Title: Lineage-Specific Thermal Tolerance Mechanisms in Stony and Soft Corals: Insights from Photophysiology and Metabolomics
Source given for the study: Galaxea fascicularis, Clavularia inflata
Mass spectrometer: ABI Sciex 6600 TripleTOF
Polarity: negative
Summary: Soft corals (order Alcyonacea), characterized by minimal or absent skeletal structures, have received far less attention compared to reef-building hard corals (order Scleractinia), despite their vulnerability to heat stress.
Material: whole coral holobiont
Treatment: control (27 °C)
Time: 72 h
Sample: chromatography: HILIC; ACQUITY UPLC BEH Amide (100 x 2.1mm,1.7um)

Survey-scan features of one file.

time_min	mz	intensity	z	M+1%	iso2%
5.59	213.017	1.1e6	-	-	-
5.59	228.099	6.9e5	-	-	-
5.60	140.072	9.6e6	-	-	-
5.60	301.141	5.9e6	1	15	-
5.60	184.062	2.8e6	-	-	-
5.60	134.895	9.8e5	-	-	-
5.60	283.130	6.9e5	-	-	-
5.60	207.114	6.7e5	-	-	-
5.61	143.083	7.3e5	-	-	-
5.63	157.062	7.6e5	-	-	-
5.65	93.009	4.9e6	-	-	-
5.65	685.160	1.1e6	1	24	-
5.66	180.064	3.0e6	-	-	-
5.67	165.019	5.7e6	1	9	-
5.67	121.030	1.6e6	-	-	-
5.67	644.801	1.1e6	-	-	-
5.67	432.815	1.1e6	-	-	-
5.67	628.770	8.2e5	-	-	-
5.68	226.072	8.6e6	1	12	-
5.68	294.903	3.3e6	-	-	-
5.68	392.880	3.1e6	1	9	30
5.68	350.869	2.6e6	-	-	-
5.68	252.893	2.5e6	-	-	-
5.68	232.046	1.9e6	-	-	-
5.68	486.250	1.8e6	1	26	-
5.68	588.834	1.7e6	1	14	46
5.68	448.847	1.3e6	-	-	-
5.68	546.824	1.1e6	-	-	-
5.68	352.867	8.1e5	-	-	-
5.70	236.861	7.6e6	1	3	22
5.70	160.062	3.1e6	-	-	-
5.70	334.838	2.8e6	-	-	-
5.70	114.980	1.4e6	-	-	-
5.70	85.006	1.0e6	-	-	-
5.70	686.812	1.0e6	-	-	-
5.70	336.836	9.9e5	-	-	-
5.70	296.901	7.1e5	-	-	-
5.71	490.857	1.5e6	-	-	-
5.71	530.793	8.1e5	-	-	-
5.71	726.746	8.0e5	-	-	-
5.71	742.778	6.5e5	-	-	-
5.73	159.030	3.8e6	1	9	-
5.75	198.992	2.6e6	-	-	-
5.75	138.971	2.3e6	-	-	-
5.75	99.009	1.1e6	-	-	-
5.76	180.030	1.1e7	1	10	-
5.76	226.072	9.9e6	1	10	-
5.76	486.250	3.8e6	-	-	-
5.76	212.057	1.6e6	-	-	-
5.76	528.261	1.4e6	-	-	-
5.76	166.015	9.3e5	-	-	-
5.76	224.057	9.2e5	-	-	-
5.76	120.009	8.7e5	-	-	-
5.76	192.031	6.2e5	-	-	-
5.77	122.036	1.9e6	-	-	-
5.78	93.009	5.3e6	-	-	-
5.78	94.981	1.0e6	-	-	-
5.78	88.040	9.2e5	-	-	-
5.78	194.906	6.5e5	-	-	-
5.79	106.041	6.9e6	-	-	-
5.79	202.120	1.4e6	-	-	-
5.79	163.025	1.3e6	-	-	-
5.79	165.041	8.7e5	-	-	-
5.81	99.020	9.9e6	-	-	-
5.81	193.035	3.6e6	1	6	-
5.81	157.098	3.2e6	1	7	-
5.81	184.109	1.5e6	-	-	-
5.81	113.108	9.9e5	-	-	-
5.81	145.070	6.9e5	-	-	-
5.82	167.046	7.5e6	1	8	-
5.83	197.057	1.0e7	1	7	-
5.83	158.046	8.7e6	1	8	-
5.83	170.046	3.3e6	1	6	-
5.83	157.062	2.5e6	-	-	-
5.83	319.115	1.9e6	-	-	-
5.83	220.119	1.2e6	-	-	-
5.84	146.082	1.4e6	-	-	-
5.87	149.072	7.4e6	1	12	-
5.87	115.051	2.5e6	-	-	-
5.87	212.068	9.5e5	-	-	-
5.88	93.009	5.0e6	-	-	-
5.88	341.077	9.9e5	-	-	-
5.88	81.046	8.9e5	-	-	-
5.89	149.072	1.1e7	1	8	-
5.89	99.020	1.0e7	-	-	-
5.89	87.020	6.5e6	-	-	-
5.89	101.024	5.6e6	1	4	-
5.89	145.014	5.5e6	1	5	-
5.89	82.041	5.4e6	-	-	-
5.89	509.188	4.0e6	1	23	-
5.89	525.161	3.7e6	1	21	-
5.89	325.089	2.9e6	1	26	14
5.89	167.083	1.7e6	-	-	-
5.89	341.065	1.0e6	-	-	-
5.89	423.067	8.4e5	-	-	-
5.90	325.102	2.8e6	1	15	-
5.90	225.088	2.2e6	1	15	-
5.90	111.020	1.6e6	-	-	-
5.90	384.152	1.4e6	-	-	-
5.92	129.019	1.8e6	-	-	-
5.92	407.092	6.9e5	-	-	-
5.93	82.041	4.9e6	-	-	-
5.93	269.114	1.3e6	-	-	-
5.93	99.009	8.1e5	-	-	-
5.93	251.104	7.7e5	-	-	-
5.93	103.004	7.2e5	-	-	-
5.94	130.051	9.0e5	-	-	-
5.94	125.024	8.4e5	-	-	-
5.95	193.072	2.2e6	-	-	-
5.96	161.046	4.2e6	1	7	-
5.96	205.035	7.7e5	-	-	-
5.96	99.045	7.5e5	-	-	-
5.98	172.062	1.4e6	-	-	-
5.99	286.087	1.0e6	-	-	-
5.99	401.130	7.5e5	-	-	-
5.99	178.087	6.7e5	-	-	-
6.00	404.105	4.1e6	1	16	-
6.00	377.086	2.5e6	1	13	36
6.00	205.000	1.8e6	1	10	-
6.00	486.250	1.0e6	-	-	-
6.02	99.020	9.8e6	-	-	-
6.02	176.093	9.6e5	-	-	-
6.03	359.015	1.7e6	1	26	-
6.03	236.990	9.9e5	-	-	-
6.03	503.162	7.5e5	-	-	-
6.04	195.906	1.4e6	-	-	-
6.04	179.056	9.9e5	-	-	-
6.05	267.072	9.3e6	1	9	3
6.05	194.906	8.9e6	-	-	-
6.05	116.929	7.7e6	-	-	-
6.05	115.051	2.6e6	-	-	-
6.05	117.929	8.9e5	-	-	-
6.05	343.037	8.4e5	-	-	-
6.05	374.992	6.8e5	-	-	-
6.07	171.041	8.3e5	-	-	-
6.07	342.104	7.9e5	-	-	-
6.08	191.020	2.8e6	-	-	-
6.08	145.014	2.5e6	-	-	-
6.08	195.051	1.3e6	-	-	-
6.08	118.051	1.2e6	-	-	-
6.08	164.039	1.2e6	-	-	-
6.08	358.082	6.8e5	-	-	-
6.09	282.096	3.3e6	1	15	-
6.09	74.025	1.3e6	-	-	-
6.09	156.103	1.2e6	-	-	-
6.09	172.098	1.2e6	-	-	-
6.09	304.078	7.1e5	-	-	-
6.10	85.006	1.0e6	-	-	-
6.13	199.022	9.5e5	-	-	-
6.13	80.012	6.3e5	-	-	-
6.14	270.942	9.9e5	-	-	-
6.15	204.971	4.8e6	-	-	-
6.15	352.945	2.6e6	-	-	-
6.15	556.944	2.4e6	-	-	-
6.15	662.909	1.3e6	-	-	-
6.15	392.938	1.1e6	-	-	-
6.15	850.875	9.2e5	-	-	-
6.15	463.012	8.4e5	-	-	-
6.15	162.960	7.3e5	-	-	-
6.16	122.022	2.2e6	-	-	-
6.16	728.881	2.1e6	-	-	-
6.16	675.898	1.7e6	-	-	-
6.16	924.864	1.6e6	-	-	-
6.16	748.877	1.4e6	-	-	-
6.16	969.830	1.3e6	-	-	-
6.16	474.941	1.1e6	-	-	-
6.16	314.969	1.0e6	-	-	-
6.16	717.401	8.6e5	-	-	-
6.16	1128.779	7.9e5	-	-	-
6.16	954.388	7.9e5	-	-	-
6.17	830.880	3.0e6	-	-	-
6.17	179.056	2.1e6	-	-	-
6.17	965.866	2.0e6	-	-	-
6.17	1022.812	1.9e6	-	-	-
6.17	1014.883	1.8e6	-	-	-
6.17	1162.858	1.5e6	-	-	-
6.17	452.014	1.5e6	-	-	-
6.17	958.945	1.4e6	-	-	-
6.17	893.389	1.3e6	2	110	-
6.17	331.000	1.3e6	-	-	-
6.17	940.809	1.1e6	-	-	-
6.17	895.842	1.0e6	-	-	-
6.17	646.878	9.6e5	-	-	-
6.17	272.013	9.5e5	-	-	-
6.17	907.824	9.3e5	-	-	-
6.17	928.829	8.7e5	-	-	-
6.17	541.984	6.6e5	-	-	-
6.18	598.955	1.3e7	1	15	-
6.18	591.025	1.2e7	1	18	-
6.18	127.001	1.0e7	-	-	-
6.18	368.977	9.3e6	1	12	-
6.18	802.953	7.3e6	1	63	14
6.18	700.955	6.8e6	-	-	-
6.18	745.920	6.6e6	1	17	-
6.18	286.974	6.4e6	-	-	-
6.18	720.950	6.2e6	-	-	-
6.18	774.942	5.9e6	2	49	-
6.18	892.886	5.8e6	1	24	-
6.18	668.978	5.6e6	-	-	-
6.18	741.956	5.0e6	-	-	-
